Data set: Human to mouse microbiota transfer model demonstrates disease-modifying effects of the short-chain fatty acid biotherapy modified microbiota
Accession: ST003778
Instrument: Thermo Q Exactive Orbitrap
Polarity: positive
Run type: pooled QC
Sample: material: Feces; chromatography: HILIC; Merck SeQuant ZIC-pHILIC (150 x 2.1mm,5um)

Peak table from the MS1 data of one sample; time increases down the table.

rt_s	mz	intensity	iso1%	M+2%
673	322.1883	1.3e6	-	-
673	172.0972	1.2e6	-	-
674	195.1134	2.6e6	-	-
674	118.1024	1.6e6	-	-
674	324.1923	1.2e6	-	-
675	281.1616	1.5e6	-	-
675	472.2003	1.2e6	-	-
675	415.1801	1.2e6	-	-
675	494.1792	1.1e6	-	-
676	112.0507	3.3e6	-	-
676	288.2286	1.5e6	-	-
676	321.0756	1.3e6	-	-
676	238.1289	1.2e6	-	-
676	266.1600	1.2e6	-	-
677	206.0462	3.9e6	-	-
677	236.1286	3.2e6	-	-
677	144.6180	2.5e6	-	-
677	333.1550	1.9e6	-	-
677	468.1713	1.2e6	-	-
678	158.0927	4.0e6	-	-
678	188.1033	3.5e6	-	-
678	280.1647	2.1e6	-	-
678	190.0715	1.5e6	-	-
678	180.0870	1.4e6	-	-
678	353.1341	1.3e6	-	-
679	343.1985	2.3e6	-	-
679	119.0553	1.6e6	-	-
679	350.1422	1.5e6	-	-
679	272.1355	1.2e6	-	-
679	281.1459	1.2e6	-	-
680	213.0964	4.7e6	-	-
680	191.1031	4.1e6	-	-
680	256.1298	3.9e6	-	-
680	333.1151	2.9e6	-	-
680	336.1920	1.9e6	-	-
680	294.1815	1.7e6	-	-
680	328.1530	1.2e6	-	-
680	194.1180	1.7e6	-	-
680	345.1308	1.6e6	-	-
680	431.1773	1.5e6	-	-
680	257.1244	1.3e6	-	-
680	291.1066	1.2e6	-	-
680	138.0491	1.1e6	-	-
681	308.1346	5.5e6	-	-
681	245.1612	4.0e6	-	-
681	271.1287	3.4e6	-	-
681	104.0530	3.1e6	-	-
681	277.0900	3.0e6	-	-
681	303.1381	2.5e6	-	-
681	359.2405	1.7e6	-	-
682	228.0869	5.8e6	-	-
682	261.1812	5.8e6	-	-
682	357.1642	3.7e6	-	-
682	272.1249	2.8e6	-	-
682	483.2467	1.8e6	-	-
682	401.1930	1.2e6	-	-
682	159.0767	1.2e6	-	-
683	356.7091	1.9e6	-	-
683	410.1306	1.3e6	-	-
684	314.1721	2.5e6	-	-
684	182.1027	1.6e6	-	-
684	296.0743	1.4e6	-	-
685	277.1180	3.7e6	-	-
685	309.1081	1.6e6	-	-
685	321.1449	1.4e6	-	-
686	331.2345	3.0e6	-	-
686	341.1709	1.9e6	-	-
686	111.0554	1.7e6	-	-
686	344.0919	1.5e6	-	-
686	371.1584	1.4e6	-	-
686	305.1349	1.2e6	-	-
686	375.2239	1.2e6	-	-
686	375.1584	1.1e6	-	-
687	307.1655	3.8e6	27	-
687	251.1396	2.5e6	-	-
687	186.0878	2.2e6	-	-
687	249.1237	1.3e6	-	-
687	307.1022	1.2e6	-	-
687	221.1135	1.1e6	-	-
688	380.1559	2.2e6	-	-
688	231.1341	1.7e6	-	-
688	285.1576	1.6e6	-	-
690	189.0958	2.6e6	-	-
690	434.1654	2.5e6	-	-
690	206.0664	2.5e6	-	-
690	241.1071	2.4e6	-	-
690	188.0564	2.0e6	-	-
690	266.1021	1.4e6	-	-
690	454.1931	1.3e6	-	-
690	138.0552	4.7e6	-	-
690	391.1882	2.5e6	-	-
690	223.0933	1.3e6	-	-
691	224.0921	3.8e6	-	-
691	219.0867	2.1e6	-	-
691	352.1865	1.2e6	-	-
692	276.1436	3.1e6	-	-
692	178.1078	2.5e6	-	-
692	317.1343	1.4e6	-	-
693	158.0451	1.8e6	-	-
693	382.1620	1.4e6	-	-
693	173.0561	1.2e6	-	-
694	315.1180	2.7e6	-	-
694	215.1395	1.3e6	-	-
695	241.0820	1.5e6	-	-
695	355.1628	1.3e6	-	-
695	416.2137	1.3e6	-	-
695	177.0762	1.3e6	-	-
696	175.0718	5.7e6	-	-
696	295.1654	4.8e6	20	-
696	217.0690	2.2e6	-	-
696	219.1061	1.1e6	-	-
697	225.0873	2.0e6	-	-
697	211.1068	1.6e6	-	-
697	457.1829	1.3e6	-	-
698	320.1627	3.2e6	-	-
698	140.0821	2.4e6	-	-
698	173.1288	2.4e6	-	-
698	397.1619	1.3e6	-	-
698	270.1456	1.1e6	-	-
699	251.1030	4.6e6	-	-
699	293.1137	3.7e6	-	-
699	176.1285	2.6e6	-	-
699	381.1867	1.9e6	-	-
699	153.0550	1.2e6	-	-
699	465.2716	1.1e6	-	-
699	171.0656	1.1e6	-	-
699	323.1243	1.1e6	-	-
700	255.0968	2.2e6	-	-
700	331.1292	1.6e6	-	-
700	415.2065	1.2e6	-	-
701	186.0767	5.3e6	-	-
701	316.1375	2.2e6	-	-
701	127.0391	1.9e6	-	-
701	285.1437	1.7e6	-	-
701	385.1715	1.1e6	-	-
702	244.0797	5.3e6	-	-
702	191.1287	1.7e6	-	-
702	189.1060	1.4e6	-	-
702	332.1327	1.4e6	-	-
702	362.1441	1.4e6	-	-
702	265.6562	1.1e6	-	-
702	414.2027	3.7e6	-	-
702	197.0926	3.0e6	-	-
702	240.1232	2.6e6	-	-
702	207.0869	1.7e6	-	-
702	270.1091	1.4e6	-	-
702	329.0845	1.2e6	-	-
702	357.2499	1.1e6	-	-
703	177.0875	2.6e6	-	-
703	373.1600	1.4e6	-	-
704	413.1923	2.1e6	-	-
704	341.1340	1.6e6	-	-
704	434.2267	1.5e6	-	-
705	346.1118	1.1e6	-	-
706	379.1981	3.2e6	-	-
706	222.1340	2.8e6	-	-
706	342.2107	1.9e6	-	-
706	349.1607	1.7e6	-	-
706	305.1245	1.3e6	-	-
707	213.0874	2.1e6	-	-
707	271.0923	1.5e6	-	-
707	418.2299	1.4e6	-	-
707	310.1765	1.3e6	-	-
707	380.1958	1.3e6	-	-
707	313.1034	1.2e6	-	-
707	336.1279	1.1e6	-	-
708	264.1087	5.8e6	-	-
708	214.1080	2.4e6	-	-
709	127.0504	5.0e6	-	-
709	330.1155	2.3e6	-	-
709	206.0452	2.1e6	-	-
709	201.1069	1.2e6	-	-
709	333.1658	1.2e6	-	-
710	347.1244	3.4e6	29	-
710	227.1142	2.5e6	-	-
710	319.1504	2.2e6	-	-
710	245.0968	1.9e6	-	-
710	314.1443	1.4e6	-	-
710	332.1655	1.3e6	-	-
710	287.1369	1.2e6	-	-
710	382.1638	1.1e6	-	-
711	351.1764	2.5e6	-	-
711	344.1337	2.3e6	-	-
711	161.1006	1.4e6	-	-
711	321.1665	1.2e6	-	-
712	184.0719	5.8e6	-	-
712	198.1242	2.5e6	-	-
712	261.1291	1.1e6	-	-
713	205.0825	4.5e6	-	-
713	230.1392	4.4e6	-	-
713	222.0547	2.1e6	-	-
713	301.1151	1.3e6	-	-
713	202.1191	2.6e6	-	-
713	279.1085	1.8e6	-	-
713	499.2041	1.6e6	-	-
714	266.0758	2.4e6	-	-
715	220.0820	2.0e6	-	-
715	355.1496	1.5e6	-	-
715	192.1237	1.4e6	-	-
716	313.1524	2.8e6	-	-
